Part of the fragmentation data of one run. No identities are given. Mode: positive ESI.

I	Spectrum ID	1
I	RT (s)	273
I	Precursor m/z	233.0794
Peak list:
100.990		8.7
101.952		8.9
119.931		7.6
120.984		8.9
123.121		7.9
139.873		5.7
146.943		7.7
146.996		8.6
151.024		9.1
152.992		7.9
157.073		11.2
163.027		8.4
167.144		10.1
172.936		8.7
179.125		10.1
180.003		7.4
186.928		7.7
187.083		12.5
194.996		7.4
197.128		7.2
206.031		6.3
209.999		13.0
210.950		10.6
211.981		9.8
215.129		15.8
227.091		7.0
233.078		100.0
$$$$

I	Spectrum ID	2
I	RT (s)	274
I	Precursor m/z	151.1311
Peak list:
97.990		6.4
103.052		4.5
107.077		9.2
120.082		4.6
122.059		4.7
123.099		4.3
128.023		6.9
134.097		31.6
135.104		100.0
136.108		8.3
151.130		25.9
$$$$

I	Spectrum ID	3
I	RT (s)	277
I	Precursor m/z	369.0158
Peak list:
125.989		51.4
154.089		56.9
169.017		74.3
233.971		53.2
237.991		51.4
239.150		63.3
251.985		51.4
270.938		57.8
271.930		55.0
294.991		53.2
295.152		59.6
306.058		52.3
307.990		50.4
324.718		51.4
327.996		54.2
329.982		64.2
331.001		52.3
333.952		76.1
338.995		53.2
348.985		51.4
349.006		100.0
353.989		55.0
356.122		51.4
367.295		57.8
$$$$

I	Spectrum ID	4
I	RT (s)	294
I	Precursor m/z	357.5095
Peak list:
144.034		12.8
154.987		13.1
156.132		12.6
168.997		17.8
170.051		27.8
182.086		16.6
184.098		41.1
188.058		13.8
198.078		35.9
200.039		13.3
212.094		17.1
216.088		49.2
230.108		13.8
232.090		12.8
234.098		29.0
248.119		14.5
266.129		16.1
272.955		14.5
276.059		32.1
294.065		29.7
310.086		15.0
312.078		52.0
313.083		37.3
317.085		13.8
330.088		100.0
331.095		36.1
348.004		15.0
350.120		13.3
$$$$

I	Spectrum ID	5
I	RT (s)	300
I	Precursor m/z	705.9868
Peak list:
84.905		9.9
263.138		9.9
280.986		9.9
287.941		10.8
296.984		15.7
310.047		11.0
350.947		15.0
365.737		8.8
371.917		10.2
386.958		8.8
392.048		14.3
404.960		13.5
455.973		10.8
490.040		9.1
516.961		12.4
519.992		9.3
525.498		9.7
533.949		11.0
535.380		12.1
563.555		11.0
573.939		10.6
602.013		18.8
619.072		9.9
637.966		11.5
644.009		100.0
645.017		29.6
649.955		10.4
703.572		8.8
$$$$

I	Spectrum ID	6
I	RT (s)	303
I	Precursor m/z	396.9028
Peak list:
133.967		9.1
167.996		9.5
173.940		9.3
183.977		9.9
189.943		7.9
193.974		9.6
207.175		8.5
211.060		9.0
229.917		11.9
242.963		10.7
247.925		100.0
249.925		38.1
253.979		7.9
254.005		9.8
257.919		27.8
259.921		14.3
266.171		8.4
269.931		7.9
274.931		8.7
325.992		8.5
352.960		8.4
356.089		8.7
366.998		8.4
376.950		9.5
377.001		10.9
391.969		10.4
394.214		11.9
396.900		46.7
$$$$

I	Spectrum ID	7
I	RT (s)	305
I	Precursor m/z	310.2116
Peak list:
103.058		4.2
117.069		4.5
121.082		4.8
128.999		4.6
144.103		4.7
146.934		4.5
160.132		5.4
166.977		4.7
172.121		4.9
179.024		5.3
204.053		5.0
205.936		4.4
215.966		4.2
219.879		5.7
229.967		5.8
230.063		6.9
236.942		6.6
236.991		6.5
246.143		4.9
250.177		100.0
251.180		18.6
269.105		4.6
277.057		4.0
279.171		5.1
281.951		4.8
310.213		7.7
$$$$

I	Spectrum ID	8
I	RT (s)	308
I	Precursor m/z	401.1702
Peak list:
122.028		5.6
167.041		5.7
188.072		7.2
189.020		6.0
249.922		5.9
288.085		17.7
292.065		6.3
301.155		11.9
307.948		6.4
308.934		6.5
309.939		5.7
338.961		6.3
341.104		5.8
355.064		6.8
356.987		8.6
357.969		6.8
359.990		7.6
362.805		5.7
366.221		7.4
367.007		7.3
369.002		7.2
369.140		6.4
373.967		6.6
377.936		6.1
386.993		5.7
387.479		6.1
399.237		5.7
401.165		100.0
$$$$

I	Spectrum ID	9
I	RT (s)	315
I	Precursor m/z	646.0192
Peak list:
623.576		4.3
644.009		100.0
$$$$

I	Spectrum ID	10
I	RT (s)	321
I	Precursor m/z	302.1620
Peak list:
97.066		2.1
113.041		4.7
116.053		10.0
117.061		3.3
130.999		2.5
141.019		3.0
142.971		2.4
155.126		2.9
157.100		3.2
172.114		7.0
173.122		2.4
174.108		2.2
175.105		2.3
190.004		2.2
220.966		3.2
221.156		3.1
223.170		2.4
228.996		2.4
233.986		2.5
236.960		2.2
245.217		2.6
255.997		2.4
257.247		2.4
259.028		2.1
282.285		2.8
285.225		2.9
293.179		2.1
302.160		100.0
$$$$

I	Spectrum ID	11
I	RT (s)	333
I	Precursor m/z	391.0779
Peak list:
135.034		16.9
165.978		27.4
166.985		16.9
247.056		18.6
248.061		16.4
249.071		39.6
250.068		16.4
252.047		17.6
255.046		16.6
255.074		27.6
256.070		26.4
257.072		16.9
258.971		17.4
269.071		33.0
270.059		16.6
278.072		16.4
313.935		16.4
318.096		17.4
348.996		27.6
358.002		16.1
368.685		16.1
391.078		100.0
$$$$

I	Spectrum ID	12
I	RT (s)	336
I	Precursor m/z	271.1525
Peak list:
115.033		11.3
121.102		13.2
128.952		6.1
139.109		10.6
155.054		9.4
157.078		8.5
160.943		11.5
181.976		9.9
182.030		11.5
183.022		9.2
188.916		9.2
200.929		14.1
202.983		14.4
211.115		12.7
211.170		9.2
213.988		11.3
220.074		11.3
231.978		9.2
233.119		11.3
234.992		9.4
238.175		12.0
246.987		8.7
250.922		14.1
269.245		9.2
271.150		100.0
$$$$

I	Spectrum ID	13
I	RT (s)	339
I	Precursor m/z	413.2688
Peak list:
166.983		12.6
168.985		10.0
234.047		9.9
240.043		9.1
241.056		11.5
243.074		10.0
247.069		11.7
249.068		16.8
252.055		10.6
255.266		9.3
267.081		9.4
268.078		12.2
279.073		10.6
308.060		9.7
315.075		15.1
332.064		9.3
362.074		10.7
390.081		9.4
390.721		10.0
391.077		100.0
392.077		18.3
394.240		9.6
398.140		11.7
400.083		44.6
401.082		9.9
402.093		9.9
404.147		9.3
413.264		20.4
$$$$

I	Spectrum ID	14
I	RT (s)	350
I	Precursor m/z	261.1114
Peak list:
111.080		7.3
130.999		7.3
137.963		15.6
151.018		15.6
152.985		14.9
182.906		14.3
196.020		9.0
197.978		9.8
199.918		12.4
218.974		8.1
220.047		11.9
221.008		11.9
228.999		13.2
230.976		10.4
258.177		9.4
259.153		8.5
259.185		13.6
261.108		100.0
$$$$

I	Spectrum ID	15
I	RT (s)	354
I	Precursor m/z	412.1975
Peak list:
134.089		19.9
165.978		25.8
166.985		22.7
235.059		20.2
240.053		17.7
241.003		21.6
241.057		34.1
242.061		18.8
248.066		74.0
249.076		32.1
250.081		20.2
253.062		18.3
255.071		42.9
256.080		17.7
257.066		33.8
258.075		36.0
269.076		19.7
278.080		32.1
279.080		38.5
341.228		18.8
389.284		19.1
390.079		26.0
391.076		98.0
392.077		48.2
392.218		18.3
399.085		18.0
400.080		100.0
402.029		19.7
$$$$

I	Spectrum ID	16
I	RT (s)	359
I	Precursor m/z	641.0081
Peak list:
145.100		29.6
233.168		28.1
261.108		27.2
299.110		23.3
311.092		26.2
311.170		33.5
357.036		23.8
358.915		25.2
360.201		24.3
365.874		37.4
378.200		28.1
386.911		28.6
404.067		24.3
435.981		27.2
479.981		26.7
487.945		23.8
523.994		30.6
526.571		22.8
529.639		22.8
543.070		24.3
573.024		28.6
591.222		26.7
600.949		24.3
601.442		35.0
602.019		100.0
607.240		23.3
626.108		23.8
641.010		79.6
$$$$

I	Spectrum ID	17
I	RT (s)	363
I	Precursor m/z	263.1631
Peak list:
124.021		42.7
125.854		23.3
157.033		60.2
159.198		39.8
160.991		58.3
172.110		33.0
175.026		36.9
177.011		45.6
181.059		63.1
188.048		35.0
188.925		28.1
192.967		43.7
198.031		75.7
200.946		53.4
204.961		53.4
205.055		40.8
211.092		68.0
213.159		51.5
214.215		59.2
215.983		32.0
216.033		44.7
237.132		50.5
237.970		36.9
247.109		47.6
251.133		35.9
261.073		35.9
261.125		97.1
263.162		100.0
$$$$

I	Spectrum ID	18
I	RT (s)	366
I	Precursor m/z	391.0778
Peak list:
133.031		30.5
138.961		29.0
248.068		32.6
249.079		36.3
263.157		31.6
269.059		31.6
269.945		30.0
293.005		29.5
309.946		35.8
317.092		27.9
317.993		33.7
330.087		36.8
339.997		36.8
340.134		29.5
349.000		29.0
351.104		31.6
357.999		33.2
369.018		31.6
389.201		29.0
391.079		100.0
$$$$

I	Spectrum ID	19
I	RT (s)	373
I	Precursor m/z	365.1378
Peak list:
98.059		5.4
141.130		5.4
153.098		5.6
158.075		5.5
163.977		6.6
178.002		5.0
190.997		11.1
224.965		13.0
230.103		5.0
233.116		5.2
234.190		5.1
247.986		10.6
249.979		18.1
250.118		6.3
250.984		17.1
251.978		18.5
252.985		10.6
258.014		5.2
267.101		5.4
269.027		6.5
280.980		5.6
307.051		13.5
311.009		6.1
325.231		5.4
360.111		5.5
362.105		25.9
363.107		100.0
363.290		5.3
$$$$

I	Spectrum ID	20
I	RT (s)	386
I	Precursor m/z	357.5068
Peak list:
172.913		52.9
177.001		45.5
202.977		60.4
203.187		42.1
220.973		88.4
235.056		57.0
247.983		100.0
256.001		51.2
270.118		48.8
277.193		52.9
278.975		39.7
282.895		46.3
282.961		54.5
289.138		47.9
291.930		41.3
291.960		58.7
292.117		39.7
294.923		41.3
295.042		45.5
300.120		41.3
304.042		45.5
308.116		44.6
312.006		44.6
323.042		56.2
324.962		62.0
325.130		41.3
340.208		53.7
342.075		47.1
$$$$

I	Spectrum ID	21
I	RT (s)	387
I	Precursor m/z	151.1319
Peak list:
107.069		4.3
120.080		29.5
134.097		39.2
135.104		100.0
136.108		20.9
137.108		4.1
151.129		39.1
$$$$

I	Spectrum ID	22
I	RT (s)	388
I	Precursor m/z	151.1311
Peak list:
120.079		16.7
132.000		5.5
134.096		18.9
135.104		100.0
136.108		6.6
148.112		4.6
151.131		14.1
$$$$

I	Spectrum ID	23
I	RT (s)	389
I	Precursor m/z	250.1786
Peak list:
100.992		7.3
104.905		4.8
112.993		6.5
170.018		4.4
172.113		6.5
182.995		4.8
190.092		3.9
193.022		6.4
193.078		7.6
194.050		6.7
194.069		5.9
196.104		3.1
198.946		7.8
205.092		6.4
209.056		4.4
209.102		5.1
218.115		7.9
231.760		6.2
232.822		3.0
233.147		7.0
235.978		7.4
238.935		8.3
250.177		100.0
$$$$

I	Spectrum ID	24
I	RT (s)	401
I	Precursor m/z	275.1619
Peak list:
136.948		40.6
138.869		33.0
140.983		54.9
148.979		62.6
151.044		68.1
158.924		57.1
161.099		39.6
187.971		73.6
192.881		40.6
193.969		64.8
194.933		83.5
195.071		62.6
206.980		78.0
210.953		72.5
212.944		47.2
214.917		70.3
219.054		56.1
222.944		57.1
230.952		100.0
239.042		28.6
249.917		47.2
249.971		36.3
257.164		48.3
261.066		74.7
264.949		33.0
273.147		70.3
273.293		50.5
$$$$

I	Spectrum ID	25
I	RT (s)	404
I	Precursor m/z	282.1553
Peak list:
98.982		62.8
128.061		69.2
129.090		42.6
145.060		55.3
153.132		38.3
158.982		42.6
160.991		62.8
163.882		52.1
164.972		50.0
165.090		47.9
171.036		55.3
171.988		68.1
174.892		46.8
179.000		61.7
179.043		58.5
179.965		59.6
191.064		100.0
199.111		41.5
204.935		53.2
213.153		67.0
217.974		56.4
221.117		55.3
226.162		56.4
242.151		53.2
247.241		58.5
258.987		72.4
265.189		45.7
282.156		42.6
$$$$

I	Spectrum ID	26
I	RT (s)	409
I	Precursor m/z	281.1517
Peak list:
110.870		6.0
119.046		6.2
143.085		10.0
171.099		7.0
173.093		5.9
174.902		5.2
181.019		7.3
181.083		7.4
181.153		4.7
194.000		6.2
194.099		6.2
198.954		5.8
201.085		5.6
207.017		5.9
208.107		9.6
211.101		9.7
214.888		6.6
223.084		6.0
233.068		6.2
239.079		5.3
241.161		6.3
241.190		7.0
245.036		8.4
268.110		8.9
276.954		6.3
279.075		9.0
279.151		6.0
281.149		100.0
$$$$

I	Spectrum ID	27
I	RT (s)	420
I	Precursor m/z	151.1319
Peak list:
106.069		8.7
120.081		11.8
121.087		4.2
125.068		4.1
134.096		42.1
135.104		100.0
136.109		13.6
137.074		4.9
148.108		4.4
151.131		32.3
$$$$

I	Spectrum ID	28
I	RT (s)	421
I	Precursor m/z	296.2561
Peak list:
93.066		7.4
96.089		10.7
119.052		8.6
128.074		9.1
143.998		8.6
165.087		9.6
165.166		9.6
166.938		10.2
174.082		6.9
179.107		8.6
182.121		9.6
184.006		6.8
185.058		7.4
196.913		10.7
212.088		9.7
225.143		7.7
226.950		8.2
232.931		8.3
239.233		7.1
253.187		8.5
257.246		9.9
265.241		10.3
267.277		6.8
278.038		7.9
280.200		8.6
285.064		9.7
294.110		8.2
296.254		100.0
$$$$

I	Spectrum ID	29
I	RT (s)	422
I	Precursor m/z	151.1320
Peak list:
108.087		4.1
120.080		10.7
132.006		5.6
134.096		25.9
135.105		100.0
136.108		27.1
151.132		20.4
$$$$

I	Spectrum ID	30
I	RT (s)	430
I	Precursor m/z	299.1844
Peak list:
97.992		9.3
121.097		9.9
123.121		8.5
135.122		10.9
140.915		6.0
146.994		9.0
149.132		6.9
153.071		7.2
179.085		8.5
182.113		7.7
186.919		7.1
187.113		7.7
192.188		9.1
200.862		6.8
215.092		9.3
229.002		9.0
229.997		8.5
247.239		9.4
257.247		13.5
258.250		8.2
275.255		6.8
281.146		9.0
281.190		10.2
283.202		6.9
297.144		8.3
297.246		6.3
297.279		10.1
299.181		100.0
$$$$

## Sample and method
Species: Actinomyces odontolyticus
Acquired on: maXis
Material: biofilm extract
Dataset: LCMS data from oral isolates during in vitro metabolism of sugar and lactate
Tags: oral bacteria
MassIVE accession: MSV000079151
